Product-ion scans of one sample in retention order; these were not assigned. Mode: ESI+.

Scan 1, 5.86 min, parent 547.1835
mz,intensity
337.1019,100
233.0802,23
338.1035,18
227.2053,17
545.3311,7
355.1156,6
233.0369,6
241.1060,5
544.3422,5
231.1231,5
423.2036,5
246.8762,5
339.1127,4
431.2237,4
184.0593,4
512.3668,4
336.0838,4
429.1351,4
205.1178,4
511.3286,4
547.1912,4
261.0793,4
293.2035,4
407.1565,4
236.0774,4
467.3052,4
95.0779,3
202.0996,3

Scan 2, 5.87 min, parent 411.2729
mz,intensity
295.1481,100
295.1250,56
255.1312,32
169.0518,31
188.0230,29
97.0258,22
139.0412,21
296.1710,20
309.1487,20
257.1320,18
309.1691,18
289.0992,16
193.0888,16
171.1366,15
341.1949,15
307.1567,15
394.2734,14
296.1197,14
264.0642,13
349.1404,13
286.0692,12
361.2170,12
245.8096,10
393.2579,10
374.1383,10
296.1982,9
291.2102,6
317.3795,4

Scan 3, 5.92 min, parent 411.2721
mz,intensity
411.2680,100
281.1391,35
281.1176,21
169.0300,15
409.1882,15
337.1648,11
97.0218,11
269.1462,10
261.1951,9
261.2240,9
282.1088,9
409.3058,9
295.1425,8
359.2967,8
311.2291,8
188.0120,8
77.0091,8
241.1389,8
243.1069,8
169.0495,7
206.9999,7
369.2055,6
394.3083,6
156.0387,6
199.1790,6
393.2205,6
191.1892,6
353.2722,5

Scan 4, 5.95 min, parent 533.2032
mz,intensity
362.1305,100
105.0342,46
503.1323,37
163.0735,36
531.3615,28
183.1813,27
164.0837,18
521.1539,16
386.3229,16
342.3014,16
505.1380,16
109.0943,16
427.1019,15
430.3426,15
518.4066,15
231.1232,13
105.0107,13
178.9913,12
365.1426,12
87.0441,12
531.3225,11
260.1725,11
337.1104,11
217.1273,11
437.2667,11
443.2586,11
504.1418,11
239.1533,11

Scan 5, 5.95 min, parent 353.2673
mz,intensity
183.1389,100
261.2207,73
351.2738,73
251.2378,61
153.1256,57
189.0292,53
351.2100,45
110.1067,41
121.0967,41
243.2119,39
106.0771,37
351.3015,35
163.0832,34
343.1041,34
93.0705,31
351.1754,31
253.0718,30
105.0331,30
95.0807,28
279.2289,28
181.1072,27
170.1571,27
283.2199,26
135.1028,25
222.0517,25
163.0607,25
235.1274,25
252.1986,24

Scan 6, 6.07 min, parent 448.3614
mz,intensity
254.2466,100
448.3604,39
255.2501,23
254.1834,5
238.1628,3

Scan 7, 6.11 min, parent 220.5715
mz,intensity
163.0747,100
105.0309,78
160.9875,54
200.9772,31
209.0626,28
215.0283,24
165.0501,24
215.0056,14
164.9756,9
170.0496,7
178.9143,6

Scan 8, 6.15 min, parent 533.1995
mz,intensity
362.1232,100
163.0751,61
105.0320,30
521.1487,26
503.1275,25
399.1118,24
227.1955,19
400.1117,10
177.1147,10
381.0986,9
363.1299,9
504.1431,7
175.0959,7
163.0314,7
319.0547,6
319.0266,5
504.0547,5
133.0784,5
530.3683,5
295.0716,5
178.9999,5
364.1038,5
204.1178,4
165.0967,4
197.0036,4
160.9900,4
522.1301,4
522.1614,4

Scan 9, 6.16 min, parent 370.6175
mz,intensity
163.0747,100
105.0301,40
368.1443,23
353.2691,15
164.0776,13
109.0675,12
368.1059,11
353.2173,9
299.0489,9
195.0164,8
253.0093,8
313.0407,8
163.0347,7
191.0179,7
354.2542,7
149.1189,7
198.1584,5
212.9840,5
228.9931,5
228.2158,5
237.0039,5
183.1360,5
195.1437,4
353.3536,4
311.0623,3
107.1207,3
106.0941,3
123.1173,2

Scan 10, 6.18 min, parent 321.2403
mz,intensity
321.2389,100
111.1181,10
279.2163,9
263.2137,7
193.1594,6
319.2115,6
291.1350,5
179.1368,4
224.7664,4
303.1617,3
259.8425,2
303.1964,2

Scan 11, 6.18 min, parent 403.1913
mz,intensity
163.0770,100
164.0771,30
254.2531,19
113.1346,12
105.0157,11
227.1908,11
287.2097,10
225.1507,10
219.1691,9
401.3154,9
105.0362,9
236.0276,8
254.1985,8
165.0738,8
363.2360,8
365.1428,7
401.0591,7
305.1679,7
337.2165,6
255.1687,4
343.2253,4

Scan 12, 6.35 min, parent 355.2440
mz,intensity
355.2413,100
331.2901,24
233.0741,10
245.2315,9
177.0902,8
151.1488,7
153.0124,7
264.2108,7
170.0921,6
251.1988,6
297.2486,6
123.1070,5
332.2967,5
151.1665,5
204.0336,5
133.0706,5
353.2355,4
324.2184,4
311.3144,4
353.1147,4
279.2174,4
179.1379,4
229.2332,4
337.2789,3
169.1375,3
135.1189,2

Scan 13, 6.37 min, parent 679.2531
mz,intensity
365.1330,100
337.1061,62
366.1387,24
338.1056,9
379.1526,6
380.1618,4
365.0466,3
291.2202,2
365.0228,2
177.0947,2

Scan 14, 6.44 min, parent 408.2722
mz,intensity
170.0421,100
195.1747,88
193.1508,86
261.1095,80
285.0602,77
368.2096,74
293.2042,69
367.1716,67
171.0458,63
171.1176,63
227.2006,62
406.2882,59
347.2181,57
265.2271,53
339.2083,51
294.2286,49
331.0725,44
171.1372,43
391.3176,42
285.1434,40
270.9346,31
345.2449,31
349.2714,30
405.2257,27
130.8428,23
305.2033,21

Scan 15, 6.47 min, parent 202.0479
mz,intensity
202.0477,100
174.1924,7
185.1177,5

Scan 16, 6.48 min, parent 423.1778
mz,intensity
423.1794,100
301.1458,10
301.1062,6
227.2008,6
421.2648,6
302.1563,5
99.1138,4
180.9902,4
273.1633,3
231.1634,3
98.9801,3
421.3481,3
226.2191,3
269.1718,3
282.1552,3
228.2134,3
208.0981,2
163.0838,2
212.1147,2
282.2849,2
404.2753,2
322.2621,2
388.3223,2
291.1917,2
172.1230,2
328.1473,2
404.6957,2
255.1834,2

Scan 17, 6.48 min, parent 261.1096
mz,intensity
183.1125,100
233.2149,59

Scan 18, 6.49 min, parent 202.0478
mz,intensity
202.0462,100
187.1312,8

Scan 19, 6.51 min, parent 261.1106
mz,intensity
261.1102,100
224.9969,8

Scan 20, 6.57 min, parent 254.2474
mz,intensity
139.1148,100
219.2215,87
163.1500,81
156.1491,66
97.0716,58
219.2047,55
82.0550,54
177.1735,48
237.2317,47
238.2156,47
251.1385,45
135.1002,41
142.1136,41
186.8025,37
97.1037,33
237.1591,29
150.1440,18
237.7950,17
135.1221,10

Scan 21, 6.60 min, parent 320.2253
mz,intensity
320.2257,100
245.0808,15
196.7970,14
204.1010,14
156.1392,11
255.9545,10
91.0372,10

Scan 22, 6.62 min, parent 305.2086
mz,intensity
305.2042,100
199.1206,10
207.1755,9
282.2739,8
270.1893,7
247.1665,6
163.0898,6
141.0437,6
289.2582,5

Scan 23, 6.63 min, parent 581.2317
mz,intensity
581.2388,100
579.4053,16
163.0789,15
282.2685,14
261.1111,13
451.2342,12
361.1101,12
280.2168,11
283.2839,11
579.3345,10
452.2298,10
565.4234,10
267.1393,9
321.2311,9
337.0952,9
365.2303,9
564.4608,9
344.2020,9
281.1309,9
417.3582,8
207.1400,8
337.1204,8
526.3362,8
226.2216,8
579.3039,8
294.1971,8
181.0313,8
241.2102,8

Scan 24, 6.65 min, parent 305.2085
mz,intensity
305.2112,100
95.0516,8
247.2137,7

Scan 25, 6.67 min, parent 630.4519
mz,intensity
630.4559,100
337.1022,8
627.3699,4
205.0895,4
199.1770,3
282.2794,3
525.2570,3
628.4132,3
177.0991,2
337.0410,2
610.4946,2
284.2801,2
246.2326,2
393.1625,2
299.2084,2
411.2997,2
209.0966,2
325.1958,2
228.1143,2
335.1354,2
369.0661,2
628.2010,2
299.2697,2
326.1745,2
333.1386,2
439.2020,2
524.1764,2
151.0938,2

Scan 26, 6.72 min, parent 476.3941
mz,intensity
282.2774,100
476.3910,27
283.2810,22
283.2388,2
284.2900,2
238.1633,2

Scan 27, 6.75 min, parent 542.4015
mz,intensity
542.3983,100
227.1225,7
227.1957,6
255.2337,6
95.0863,6
540.4178,5
245.1411,4
191.0746,4
284.2684,4
209.0438,4
298.2553,4
245.1205,4
169.1230,4
242.1468,3
246.1339,3
321.2316,3
147.0816,3
209.1118,3
381.2292,3
540.1838,3
185.1290,3
523.3507,3
283.2597,3
253.1432,3
340.2630,3
329.2093,3
180.1037,3
261.1099,3

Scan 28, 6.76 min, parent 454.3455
mz,intensity
454.3507,100
255.2311,17
256.2265,4
255.1891,3
254.1341,2
412.3743,2
452.3318,2
438.3205,2
294.8958,2
163.1146,2
81.0593,2
132.0956,2
436.3182,2
215.1398,2
323.2704,2
377.2079,2
199.0944,2
131.0931,2
396.3511,2
113.1223,2
232.8935,2
307.1181,2
307.1996,2
423.2301,2
123.1089,2
191.1737,2
221.1405,2
229.0804,2

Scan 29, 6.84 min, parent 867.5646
mz,intensity
867.5629,100
255.2285,10
865.5048,8
779.4703,7
735.4614,6
256.2341,5
149.0905,4
405.0516,4
428.2632,4
847.5740,4
337.1219,3
393.2048,3
610.2537,3
446.2356,3
330.1310,3
608.3257,3
183.0825,3
249.1105,3
445.2408,3
232.1321,3
445.1747,3
289.0444,3
405.2717,3
662.3650,3
389.1735,3
316.0900,3
447.2363,3
561.3237,3

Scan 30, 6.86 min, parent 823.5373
mz,intensity
823.5405,100
338.1192,3
256.2332,3
193.1588,3
691.4626,3
313.2841,3
365.1472,3
479.3565,2
133.0905,2
213.0555,2
821.5062,2
154.0534,2
466.2304,2
321.9207,2
127.0788,2
187.1384,2
222.1259,2
339.2950,2
369.1854,2
477.2968,2
241.9187,2
783.4236,2
289.1697,2
366.0235,2
366.1240,2
479.3243,2
227.1214,2
255.2245,2

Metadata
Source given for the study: environmental samples
MS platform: maXis
Sample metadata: material: soil swab near human cadaver; method: reverse phase C18, positive ESI, maXis II; setting: temperate forest facility; treatment: cadaver decomposition
Dataset: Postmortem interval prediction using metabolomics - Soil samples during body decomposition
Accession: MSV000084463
